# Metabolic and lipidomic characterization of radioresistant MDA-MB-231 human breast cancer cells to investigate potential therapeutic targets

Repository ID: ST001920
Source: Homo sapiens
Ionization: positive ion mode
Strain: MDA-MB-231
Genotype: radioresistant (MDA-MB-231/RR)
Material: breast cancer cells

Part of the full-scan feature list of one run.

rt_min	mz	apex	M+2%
0.36	609.0	4.3e4	-
0.37	608.6	4.4e4	-
0.37	819.1	7.3e4	-
0.37	1012.5	1.0e5	-
0.37	1009.4	4.6e4	-
0.37	760.5	1.1e5	-
0.37	611.1	5.4e4	-
0.38	801.8	7.3e4	-
0.38	1013.1	5.8e4	-
0.38	592.9	4.1e4	-
0.38	819.4	6.0e4	-
0.38	759.0	3.8e4	-
0.38	787.1	1.3e5	-
0.38	800.8	9.6e4	-
0.38	1010.7	7.5e4	-
0.38	563.1	4.6e4	-
0.38	592.6	3.8e4	-
0.38	609.3	3.7e4	-
0.39	608.6	4.1e4	-
0.39	803.0	1.1e5	-
0.40	1010.6	6.6e4	-
0.40	800.2	5.2e4	-
0.40	761.5	6.1e4	-
0.40	820.3	5.5e4	-
0.40	785.9	5.0e4	-
0.40	819.8	4.1e4	-
0.40	786.6	1.3e5	-
0.40	507.6	6.7e4	-
0.40	789.4	4.4e4	-
0.40	610.1	4.4e4	-
0.41	803.7	7.8e4	-
0.41	1009.3	4.5e4	-
0.41	595.3	4.4e4	-
0.41	758.6	4.4e4	-
0.42	1012.4	1.3e5	-
0.42	819.4	7.3e4	-
0.42	817.2	3.8e4	-
0.42	786.2	7.4e4	-
0.42	1009.4	4.2e4	-
0.42	786.6	1.3e5	-
0.42	610.2	4.6e4	-
0.43	787.3	1.2e5	-
0.43	1013.5	5.9e4	-
0.43	787.2	1.3e5	-
0.43	820.0	5.7e4	-
0.43	1012.9	8.5e4	-
0.43	785.8	5.1e4	-
0.43	1010.2	4.7e4	-
0.43	760.1	5.4e4	-
0.43	784.9	3.7e4	-
0.44	1011.2	1.5e5	-
0.44	804.4	6.0e4	-
0.44	801.9	8.2e4	-
0.44	732.6	5.6e4	-
0.44	611.1	4.4e4	-
0.44	789.6	4.1e4	-
0.44	759.8	3.6e4	-
0.45	506.7	1.3e5	-
0.45	1013.2	7.5e4	-
0.45	594.9	5.9e4	-
0.45	1012.6	9.7e4	-
0.45	609.5	3.6e4	-
0.45	760.3	7.4e4	-
0.45	761.4	6.4e4	-
0.45	787.2	1.3e5	-
0.45	818.8	6.9e4	-
0.45	721.3	3.7e4	-
0.46	789.3	4.8e4	-
0.46	595.3	4.3e4	-
0.46	805.1	4.2e4	-
0.46	800.1	4.9e4	-
0.46	563.1	4.6e4	-
0.46	732.5	5.1e4	-
0.46	595.1	4.6e4	-
0.46	1009.5	4.0e4	-
0.46	803.3	1.2e5	-
0.46	803.7	7.6e4	-
0.46	507.6	6.9e4	-
0.46	720.4	4.6e4	-
0.46	610.4	4.4e4	-
0.46	819.7	4.4e4	-
0.47	802.3	6.7e4	-
0.47	1010.2	5.7e4	-
0.47	746.4	3.6e4	-
0.47	761.7	6.1e4	-
0.47	584.8	4.0e4	-
0.47	720.4	4.6e4	-
0.47	1011.5	1.7e5	-
0.47	592.9	4.2e4	-
0.48	801.0	8.2e4	-
0.48	758.5	4.1e4	-
0.48	788.3	7.8e4	-
0.48	576.6	4.2e4	-
0.48	760.0	5.8e4	-
0.49	1012.0	1.1e5	-
0.49	1013.8	4.8e4	-
0.49	610.5	4.4e4	-
0.49	786.7	1.4e5	-
0.49	787.1	1.3e5	-
0.49	1011.9	1.2e5	-
0.49	1012.6	1.0e5	-
0.49	816.9	4.3e4	-
0.50	803.2	1.1e5	-
0.50	785.4	3.9e4	-
0.50	1010.5	5.9e4	-
0.50	732.6	5.6e4	-
0.50	578.8	4.6e4	-
0.50	594.9	4.6e4	-
0.50	800.9	9.2e4	-
0.51	508.7	4.2e4	-
0.51	507.6	7.4e4	-
0.51	1009.6	4.2e4	-
0.51	592.8	3.9e4	-
0.51	782.6	3.6e4	-
0.51	786.0	5.0e4	-
0.51	758.7	4.8e4	-
0.51	818.2	4.1e4	-
0.51	804.1	7.7e4	-
0.51	784.8	4.5e4	-
0.52	817.1	4.2e4	-
0.52	762.0	5.3e4	-
0.52	789.6	4.0e4	-
0.52	1012.9	7.8e4	-
0.52	800.3	6.0e4	-
0.52	1011.1	1.5e5	-
0.52	804.7	5.2e4	-
0.52	759.1	4.5e4	-
0.52	594.4	5.3e4	-
0.52	1008.9	4.2e4	-
0.52	785.0	3.7e4	-
0.53	819.0	6.9e4	-
0.53	760.0	4.9e4	-
0.53	596.0	3.7e4	-
0.53	1012.0	8.9e4	-
0.53	563.2	5.6e4	-
0.53	579.0	4.1e4	-
0.53	804.3	6.3e4	-
0.53	1010.2	4.9e4	-
0.53	594.6	3.7e4	-
0.54	801.9	8.1e4	-
0.54	608.7	4.2e4	-
0.54	802.5	1.0e5	-
0.54	801.8	7.3e4	-
0.54	1012.2	1.3e5	-
0.54	1010.7	8.3e4	-
0.54	732.5	5.6e4	-
0.54	720.3	4.9e4	-
0.54	786.3	8.4e4	-
0.54	563.1	4.6e4	-
0.55	804.0	8.9e4	-
0.55	801.2	8.9e4	-
0.55	720.6	4.0e4	-
0.55	563.4	3.7e4	-
0.55	787.3	1.3e5	-
0.55	800.8	8.7e4	-
0.56	799.6	3.6e4	-
0.56	818.7	7.9e4	-
0.56	784.3	3.8e4	-
0.56	1011.4	1.5e5	-
0.56	803.0	1.2e5	-
0.56	761.4	6.1e4	-
0.57	801.9	6.2e4	-
0.57	595.4	4.0e4	-
0.57	787.3	1.1e5	-
0.57	785.8	4.1e4	-
0.57	594.4	4.5e4	-
0.57	758.6	5.8e4	-
0.57	819.5	5.4e4	-
0.58	761.6	5.7e4	24
0.58	506.6	1.7e5	-
0.58	1010.9	1.2e5	-
0.58	609.1	4.1e4	-
0.58	532.1	3.9e4	-
0.58	578.5	4.8e4	-
0.58	1011.6	1.4e5	-
0.58	759.8	4.5e4	-
0.59	1010.4	6.0e4	-
0.59	760.5	1.1e5	-
0.59	802.6	8.4e4	-
0.59	1013.6	5.6e4	-
0.59	789.2	5.2e4	-
0.59	800.8	8.3e4	-
0.59	611.0	5.5e4	-
0.59	732.7	4.4e4	-
0.59	593.0	3.7e4	-
0.59	1010.8	9.8e4	-
0.59	784.9	4.5e4	-
0.60	787.7	1.2e5	-
0.60	817.7	3.9e4	-
0.60	608.9	4.9e4	-
0.60	1009.0	4.5e4	-
0.60	1012.3	1.1e5	-
0.60	803.4	1.0e5	-
0.60	784.8	4.1e4	-
0.60	732.5	5.2e4	-
0.61	820.8	3.7e4	-
0.61	788.1	9.7e4	-
0.61	785.7	4.4e4	-
0.61	506.6	1.5e5	-
0.61	1010.5	6.0e4	-
